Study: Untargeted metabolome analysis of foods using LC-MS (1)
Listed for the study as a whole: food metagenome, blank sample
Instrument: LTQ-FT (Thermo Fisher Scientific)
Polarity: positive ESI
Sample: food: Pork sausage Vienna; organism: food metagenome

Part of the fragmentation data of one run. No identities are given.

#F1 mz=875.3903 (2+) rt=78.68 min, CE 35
484.168=142
533.822=206
590.262=999
591.361=122
596.617=342
615.690=95
640.772=105
641.969=85
671.584=236
722.233=83
732.920=135
755.536=129
857.449=127
983.282=133

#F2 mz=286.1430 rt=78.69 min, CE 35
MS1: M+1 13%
135.086=20
201.009=999

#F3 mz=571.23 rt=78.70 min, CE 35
201.014=91
286.185=999

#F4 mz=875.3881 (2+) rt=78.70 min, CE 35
393.325=528
542.001=353
547.231=298
553.149=452
563.222=629
589.022=397
590.272=999
703.291=329
738.865=843
787.206=275
818.320=336
829.213=292
840.175=259
1713.333=623

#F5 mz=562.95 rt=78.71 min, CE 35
340.394=466
379.652=447
475.295=999
478.445=236
503.409=225
504.692=261
521.232=645
523.629=978
544.228=233
547.867=565

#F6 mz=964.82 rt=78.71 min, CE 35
278.924=465
678.111=244
679.026=999
679.691=181
698.350=311
724.836=169
748.223=172
843.527=321
851.700=160
878.636=280
918.609=172
920.807=242
928.297=528
946.497=792

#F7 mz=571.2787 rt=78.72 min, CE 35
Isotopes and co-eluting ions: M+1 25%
201.005=81
286.141=999

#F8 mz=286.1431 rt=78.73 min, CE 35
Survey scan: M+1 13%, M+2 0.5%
135.027=20
173.117=13
201.003=999

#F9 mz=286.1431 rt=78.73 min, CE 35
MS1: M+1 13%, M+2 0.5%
134.973=21
136.063=12
201.006=749
202.022=999

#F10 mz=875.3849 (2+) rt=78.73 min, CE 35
542.973=214
554.332=335
589.034=733
589.821=488
590.451=200
656.896=290
684.325=264
745.043=552
757.620=229
847.135=200
857.201=905
1596.293=999
1716.328=328
1728.545=238

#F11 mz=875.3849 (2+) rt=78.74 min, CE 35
400.392=158
470.597=175
571.560=109
590.287=858
590.978=229
639.364=109
693.538=161
732.938=237
739.908=112
752.904=109
810.786=182
816.177=211
856.458=999
1679.065=105

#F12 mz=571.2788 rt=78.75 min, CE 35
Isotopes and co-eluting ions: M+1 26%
201.013=78
286.169=999

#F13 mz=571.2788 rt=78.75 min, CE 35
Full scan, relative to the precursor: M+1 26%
200.998=49
286.140=999

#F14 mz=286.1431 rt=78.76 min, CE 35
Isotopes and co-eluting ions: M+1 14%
135.084=25
135.985=11
201.060=794
202.103=999

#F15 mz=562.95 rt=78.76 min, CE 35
449.386=623
474.799=307
503.086=402
531.115=593
553.033=999

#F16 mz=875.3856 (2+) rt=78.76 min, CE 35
262.116=306
327.026=257
554.480=279
590.602=763
723.777=239
732.457=453
738.143=999
758.059=250
776.391=259
796.880=230
830.459=293
858.417=384
1667.126=296
1729.735=408

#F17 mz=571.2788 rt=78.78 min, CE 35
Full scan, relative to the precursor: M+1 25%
201.021=85
286.234=999

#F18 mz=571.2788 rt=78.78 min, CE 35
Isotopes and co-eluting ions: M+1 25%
201.022=60
286.162=999
287.294=11

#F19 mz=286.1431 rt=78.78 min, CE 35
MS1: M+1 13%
134.996=29
201.039=730
202.040=999

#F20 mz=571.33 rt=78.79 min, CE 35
201.130=79
286.171=999

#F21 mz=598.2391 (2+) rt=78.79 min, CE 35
455.695=999
456.388=245
462.445=47
475.716=17
568.610=12

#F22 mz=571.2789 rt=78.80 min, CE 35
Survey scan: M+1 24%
201.046=65
286.164=999
287.270=28

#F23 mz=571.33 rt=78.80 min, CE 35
201.077=77
286.157=999

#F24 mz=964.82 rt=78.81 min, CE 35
286.221=85
361.177=66
581.434=256
589.532=60
676.801=179
677.853=151
678.521=257
679.397=999
684.676=170
920.538=308
928.826=80
934.546=81
946.047=218
946.738=101

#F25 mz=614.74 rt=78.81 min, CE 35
244.238=52
336.218=22
343.206=13
371.162=89
399.170=127
440.403=24
447.480=16
456.308=493
484.172=766
529.393=14
530.351=106
569.290=999

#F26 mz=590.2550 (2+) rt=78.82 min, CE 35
447.961=999
458.262=12
467.838=16

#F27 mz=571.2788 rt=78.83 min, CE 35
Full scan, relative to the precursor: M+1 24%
171.950=67
202.046=145
228.249=17
286.213=999
287.273=975
288.317=830
317.309=141
351.264=72
368.415=84
499.388=48
527.355=77
556.038=57

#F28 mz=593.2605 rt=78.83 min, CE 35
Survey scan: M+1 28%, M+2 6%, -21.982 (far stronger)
308.135=999
348.582=13
449.733=52
450.816=11

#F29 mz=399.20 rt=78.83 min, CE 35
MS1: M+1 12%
276.909=425
286.181=999
290.190=658
329.292=344
341.253=332
353.212=87
369.441=251
372.784=148
381.271=107

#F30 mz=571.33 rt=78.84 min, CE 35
201.070=87
286.140=999

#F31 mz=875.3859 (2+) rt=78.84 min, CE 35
489.076=189
522.068=139
540.730=107
590.302=308
590.936=999
647.383=145
729.767=181
761.596=95
831.737=105
857.764=419
858.418=253
1505.515=141
1592.483=95
1689.077=100

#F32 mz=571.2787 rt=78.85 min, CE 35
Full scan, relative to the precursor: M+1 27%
202.271=71
226.400=98
286.204=687
287.519=990
288.280=999
565.090=214

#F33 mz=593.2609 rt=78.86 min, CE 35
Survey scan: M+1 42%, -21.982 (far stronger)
308.117=999
449.654=43
450.404=21

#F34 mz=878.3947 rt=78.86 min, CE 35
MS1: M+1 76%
367.332=285
500.215=999
562.792=619
592.265=360
593.502=434
640.654=515
658.359=225
736.008=417
793.677=412
794.915=416
796.671=228
797.425=632
798.601=498
859.468=940

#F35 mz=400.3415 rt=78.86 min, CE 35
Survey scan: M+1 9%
123.104=11
124.952=10
221.124=18
239.087=368
240.248=13
287.356=13
341.210=999

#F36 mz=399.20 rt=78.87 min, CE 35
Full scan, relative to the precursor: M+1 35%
147.178=123
225.108=610
238.857=84
286.189=731
341.359=126
343.944=339
352.833=330
367.382=194
369.178=999
371.309=793
384.156=371

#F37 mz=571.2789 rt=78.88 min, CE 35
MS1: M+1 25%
201.106=95
286.206=249
287.175=999
288.236=357
342.340=26
527.455=40

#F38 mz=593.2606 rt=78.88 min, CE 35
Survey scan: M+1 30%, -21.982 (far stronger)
308.149=999
450.021=48

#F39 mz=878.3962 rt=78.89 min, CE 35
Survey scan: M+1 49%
451.956=295
480.006=193
545.387=90
575.354=87
592.889=999
593.571=72
616.199=102
735.637=331
780.371=95
792.858=104
808.047=66
846.162=97
859.586=239
860.741=65

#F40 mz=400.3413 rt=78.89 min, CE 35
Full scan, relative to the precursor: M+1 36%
239.091=323
341.334=999

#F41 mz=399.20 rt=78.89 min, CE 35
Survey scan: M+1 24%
286.165=650
370.418=999
371.294=807
384.083=226

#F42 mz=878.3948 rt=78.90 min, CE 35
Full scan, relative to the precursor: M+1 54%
554.685=576
555.387=276
593.252=641
608.667=373
616.550=440
647.301=332
676.598=170
688.675=504
751.727=189
780.248=596
827.083=447
842.662=198
859.719=597
860.852=999

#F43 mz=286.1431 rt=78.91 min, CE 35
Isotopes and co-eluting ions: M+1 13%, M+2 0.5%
134.978=30
136.015=22
137.055=12
174.124=16
175.055=14
201.016=342
202.036=999
203.084=632

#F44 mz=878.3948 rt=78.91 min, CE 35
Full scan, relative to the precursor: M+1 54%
434.409=119
456.433=212
545.140=115
594.291=999
632.970=177
732.625=490
780.329=335
793.897=181
842.553=138
848.444=134
856.810=130
861.016=599
861.835=253
864.302=163

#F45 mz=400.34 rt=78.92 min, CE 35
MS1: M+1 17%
125.105=17
137.065=11
144.105=17
239.184=410
257.213=42
341.344=999

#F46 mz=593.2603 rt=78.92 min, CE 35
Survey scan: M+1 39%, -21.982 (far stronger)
308.136=999
309.148=140

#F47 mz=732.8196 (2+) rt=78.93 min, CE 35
590.315=999

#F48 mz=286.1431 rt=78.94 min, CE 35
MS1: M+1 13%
135.060=25
136.077=27
137.006=15
174.072=11
175.115=17
201.121=360
202.083=999
203.062=886

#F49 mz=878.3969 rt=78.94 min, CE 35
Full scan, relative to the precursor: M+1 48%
501.059=101
544.588=197
563.468=245
594.285=999
605.969=118
633.608=214
775.250=188
780.610=359
794.327=560
817.653=164
842.345=139
843.779=165
850.722=104
860.684=866

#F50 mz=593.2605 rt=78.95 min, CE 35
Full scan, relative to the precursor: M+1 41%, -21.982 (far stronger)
308.098=999
309.221=187

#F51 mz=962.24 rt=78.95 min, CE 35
448.784=301
456.532=509
482.269=305
613.078=642
619.236=475
676.145=917
692.214=614
788.296=664
797.634=307
830.370=491
864.454=360
870.231=322
889.949=288
915.359=999

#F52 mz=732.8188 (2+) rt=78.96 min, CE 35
590.279=999

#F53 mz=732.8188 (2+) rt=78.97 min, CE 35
590.421=999

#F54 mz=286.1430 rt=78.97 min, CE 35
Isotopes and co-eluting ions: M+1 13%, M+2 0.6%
134.907=17
135.936=27
174.115=14
201.007=339
202.041=999
203.031=720

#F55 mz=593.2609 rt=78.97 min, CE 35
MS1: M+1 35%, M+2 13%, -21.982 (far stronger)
308.151=999
309.220=211
567.389=10

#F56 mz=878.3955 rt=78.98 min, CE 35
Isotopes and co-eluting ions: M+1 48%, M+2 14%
518.857=533
861.475=999

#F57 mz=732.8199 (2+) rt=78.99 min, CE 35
590.333=999

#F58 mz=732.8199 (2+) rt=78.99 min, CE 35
590.428=999

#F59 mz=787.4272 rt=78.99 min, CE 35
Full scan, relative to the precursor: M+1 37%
442.436=293
484.058=211
502.141=734
531.327=243
532.788=247
635.755=999
644.392=540
657.711=337
730.622=914
750.790=254
751.678=250
760.506=445
768.344=618
769.349=601

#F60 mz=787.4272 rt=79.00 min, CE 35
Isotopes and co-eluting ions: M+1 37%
454.529=177
501.235=259
502.673=240
503.339=370
504.555=399
532.512=221
592.370=415
624.590=158
645.424=234
692.281=160
713.516=362
752.530=297
770.309=268
771.584=999

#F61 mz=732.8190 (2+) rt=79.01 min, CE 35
590.232=999

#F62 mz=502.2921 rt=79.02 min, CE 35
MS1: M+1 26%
269.038=32
361.354=999
484.304=64

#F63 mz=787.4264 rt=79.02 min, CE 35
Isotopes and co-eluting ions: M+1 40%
342.142=84
470.473=116
502.163=324
509.305=88
558.399=114
591.009=941
643.817=165
644.476=780
701.384=117
702.433=300
726.500=148
743.824=85
768.308=171
769.375=999

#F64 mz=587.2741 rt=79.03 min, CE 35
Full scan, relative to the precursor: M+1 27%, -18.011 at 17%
244.289=42
255.152=53
267.056=27
286.130=62
352.281=33
371.247=112
399.172=76
440.408=37
456.325=337
474.047=20
484.159=615
486.398=21
502.314=207
569.328=999

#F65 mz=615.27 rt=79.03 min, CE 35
244.310=18
336.167=17
371.060=51
399.207=38
440.385=24
456.269=365
471.748=21
472.548=24
484.172=614
502.371=23
530.281=118
569.336=999
596.619=49
597.375=105

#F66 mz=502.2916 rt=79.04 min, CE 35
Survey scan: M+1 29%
203.084=15
269.254=34
361.282=999
484.202=80

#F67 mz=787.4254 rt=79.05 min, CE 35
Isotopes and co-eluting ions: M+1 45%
244.931=169
286.339=62
320.191=92
370.886=236
434.331=91
461.474=197
484.251=178
502.116=153
504.211=115
605.742=147
644.308=999
769.393=332
770.365=223
772.228=138

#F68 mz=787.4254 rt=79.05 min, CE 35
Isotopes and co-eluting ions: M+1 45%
360.411=434
428.415=263
432.131=182
460.419=127
584.839=531
592.452=126
600.404=200
644.314=225
645.496=999
663.661=120
703.579=116
744.273=229
752.195=199
771.385=690

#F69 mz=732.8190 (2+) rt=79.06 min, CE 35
590.572=999
591.335=15

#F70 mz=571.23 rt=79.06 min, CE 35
201.061=65
286.152=999

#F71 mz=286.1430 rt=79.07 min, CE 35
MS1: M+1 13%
135.034=22
201.007=999

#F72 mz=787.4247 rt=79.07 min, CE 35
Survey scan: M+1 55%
313.236=104
397.353=255
503.156=533
542.451=384
576.536=243
590.516=157
645.400=999
665.985=843
683.511=132
685.538=469
686.598=245
759.537=156
770.226=744
771.206=415

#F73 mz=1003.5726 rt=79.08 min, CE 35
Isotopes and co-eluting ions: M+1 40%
361.177=142
479.408=60
502.212=999
706.755=72
868.650=60
880.465=121
909.700=31
919.038=167
941.249=98
971.300=154
984.929=41

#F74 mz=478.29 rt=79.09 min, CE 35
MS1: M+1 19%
337.309=999
460.299=56

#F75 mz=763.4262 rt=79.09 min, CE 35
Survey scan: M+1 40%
426.216=271
439.130=459
444.958=187
458.950=618
462.038=247
477.569=502
479.448=421
495.979=641
600.326=478
615.830=588
678.707=244
715.572=669
717.338=999
745.540=941

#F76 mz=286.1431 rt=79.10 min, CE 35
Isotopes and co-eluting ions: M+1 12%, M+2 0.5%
135.030=20
173.010=10
201.005=999

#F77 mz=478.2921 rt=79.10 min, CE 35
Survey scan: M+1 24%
337.286=999
460.249=51

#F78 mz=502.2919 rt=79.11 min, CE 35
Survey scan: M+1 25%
361.430=173
362.361=999
485.250=85

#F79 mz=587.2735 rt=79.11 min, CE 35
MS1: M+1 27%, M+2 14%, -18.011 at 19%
244.200=66
286.174=45
287.359=16
336.276=16
352.308=36
371.247=115
399.182=106
440.153=32
447.322=16
456.251=378
474.211=32
484.265=693
502.290=184
569.268=999

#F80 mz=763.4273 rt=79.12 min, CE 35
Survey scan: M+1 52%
470.114=371
598.794=259
620.231=999
622.616=490
634.346=157
683.408=122
694.651=566
716.907=332

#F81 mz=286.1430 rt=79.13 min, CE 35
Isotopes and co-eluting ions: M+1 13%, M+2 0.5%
134.964=23
201.009=999

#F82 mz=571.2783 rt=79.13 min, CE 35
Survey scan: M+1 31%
201.016=78
286.150=999

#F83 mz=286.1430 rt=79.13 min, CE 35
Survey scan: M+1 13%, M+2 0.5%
135.031=32
135.975=10
201.025=999
202.025=633

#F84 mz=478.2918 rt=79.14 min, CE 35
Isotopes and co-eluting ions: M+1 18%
337.281=999
460.192=56

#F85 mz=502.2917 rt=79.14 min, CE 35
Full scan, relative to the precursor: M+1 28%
270.275=23
361.320=226
362.315=999
484.309=12
485.345=81

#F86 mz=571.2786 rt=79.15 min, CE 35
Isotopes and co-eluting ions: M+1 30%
201.016=82
286.173=999

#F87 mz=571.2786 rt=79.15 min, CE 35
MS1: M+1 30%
201.020=53
286.172=999

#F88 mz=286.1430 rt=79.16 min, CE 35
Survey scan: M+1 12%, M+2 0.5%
134.977=38
173.011=17
201.017=999
202.035=586

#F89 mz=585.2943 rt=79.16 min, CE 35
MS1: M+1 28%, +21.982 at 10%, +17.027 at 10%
201.029=70
286.158=999
300.111=156
311.010=11
344.235=13
388.253=12
402.354=12
486.389=15
549.315=15
566.405=22
567.298=38
569.177=30

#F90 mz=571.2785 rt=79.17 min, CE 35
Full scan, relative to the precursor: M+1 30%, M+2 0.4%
201.017=67
286.151=999
485.214=13

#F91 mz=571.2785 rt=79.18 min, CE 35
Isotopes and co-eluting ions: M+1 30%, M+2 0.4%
201.113=57
286.151=999
